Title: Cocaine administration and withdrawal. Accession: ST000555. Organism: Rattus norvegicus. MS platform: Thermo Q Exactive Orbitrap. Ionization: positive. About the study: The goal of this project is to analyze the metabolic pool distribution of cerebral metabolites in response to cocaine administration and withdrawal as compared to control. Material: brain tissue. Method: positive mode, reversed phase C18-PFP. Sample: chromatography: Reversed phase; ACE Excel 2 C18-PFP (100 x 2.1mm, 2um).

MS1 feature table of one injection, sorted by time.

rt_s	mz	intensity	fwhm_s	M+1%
204	899.2	2.9e4	4	58
204	940.7	2.7e4	3	-
205	886.9	3.5e4	4	-
205	938.9	3.4e4	2	-
205	931.5	3.2e4	4	71
205	730.1	3.2e4	6	-
205	581.1	3.2e4	5	-
205	889.2	3.1e4	5	86
205	911.6	3.1e4	4	-
205	902.7	3.0e4	5	-
205	334.2	2.7e4	10	-
205	725.5	9.2e4	3	-
205	208.1	4.7e4	7	-
205	622.0	4.5e4	2	32
205	104.3	4.0e4	44	-
205	131.2	3.9e4	4	-
205	983.7	3.2e4	5	-
205	638.3	3.2e4	3	-
205	644.2	2.7e4	3	-
206	882.0	5.2e4	3	-
206	729.6	5.0e4	3	-
206	742.6	3.4e4	5	-
206	885.5	3.0e4	5	-
206	718.8	2.9e4	3	-
206	779.1	2.8e4	5	-
206	959.2	2.6e4	2	-
206	166.2	1.0e5	3	-
206	869.9	8.7e4	2	-
206	746.8	5.8e4	4	-
206	647.1	5.2e4	3	-
206	316.0	3.4e4	6	-
206	768.4	2.9e4	4	-
206	92.5	2.9e4	13	-
206	731.7	9.2e4	3	-
206	335.3	7.5e4	2	-
206	754.1	6.2e4	3	33
206	726.4	6.1e4	5	35
206	424.3	4.5e4	4	-
206	745.9	4.4e4	4	-
206	415.2	4.0e4	4	-
206	765.3	3.9e4	3	-
206	258.1	3.5e4	4	-
206	812.5	3.3e4	5	-
206	823.0	3.0e4	3	-
206	337.9	2.9e4	3	-
206	868.7	2.9e4	3	-
206	417.2	2.7e4	4	-
207	445.9	1.2e5	4	-
207	447.9	8.2e4	4	-
207	919.3	8.1e4	3	-
207	449.9	7.9e4	3	39
207	896.0	7.9e4	3	-
207	850.6	7.6e4	2	-
207	579.1	6.9e4	3	-
207	446.9	6.8e4	4	-
207	883.5	6.5e4	5	-
207	600.1	6.4e4	4	56
207	704.3	5.6e4	1	-
207	427.2	5.5e4	3	39
207	423.2	5.3e4	3	-
207	608.3	5.0e4	4	-
207	748.8	4.9e4	4	-
207	739.7	4.6e4	6	74
207	445.0	4.6e4	5	-
207	580.1	4.6e4	4	-
207	271.1	4.3e4	3	-
207	831.4	4.2e4	4	-
207	777.2	4.1e4	3	65
207	918.7	4.0e4	4	-
207	749.4	3.9e4	5	-
207	905.4	3.8e4	2	-
207	241.1	3.8e4	4	-
207	985.9	3.5e4	8	-
207	730.8	3.2e4	3	-
207	602.1	3.0e4	4	-
207	396.4	2.8e4	3	-
207	689.5	2.7e4	4	-
207	83.0	2.7e4	6	-
207	270.1	1.0e5	3	-
207	603.8	9.6e4	3	-
207	607.8	9.2e4	2	-
207	312.0	8.0e4	3	-
207	605.9	7.7e4	3	-
207	604.9	7.7e4	3	-
207	817.5	5.8e4	4	-
207	313.0	5.5e4	4	-
207	761.1	5.3e4	4	-
207	920.8	5.2e4	5	-
207	783.7	5.1e4	2	68
207	314.2	4.9e4	3	-
207	425.2	4.4e4	3	-
207	835.7	4.4e4	3	45
207	426.2	4.3e4	3	-
207	796.9	4.1e4	5	-
207	794.2	4.0e4	2	-
207	741.5	4.0e4	3	-
207	331.9	3.7e4	3	-
207	592.2	3.7e4	2	-
207	240.0	3.7e4	3	-
207	745.0	3.6e4	5	-
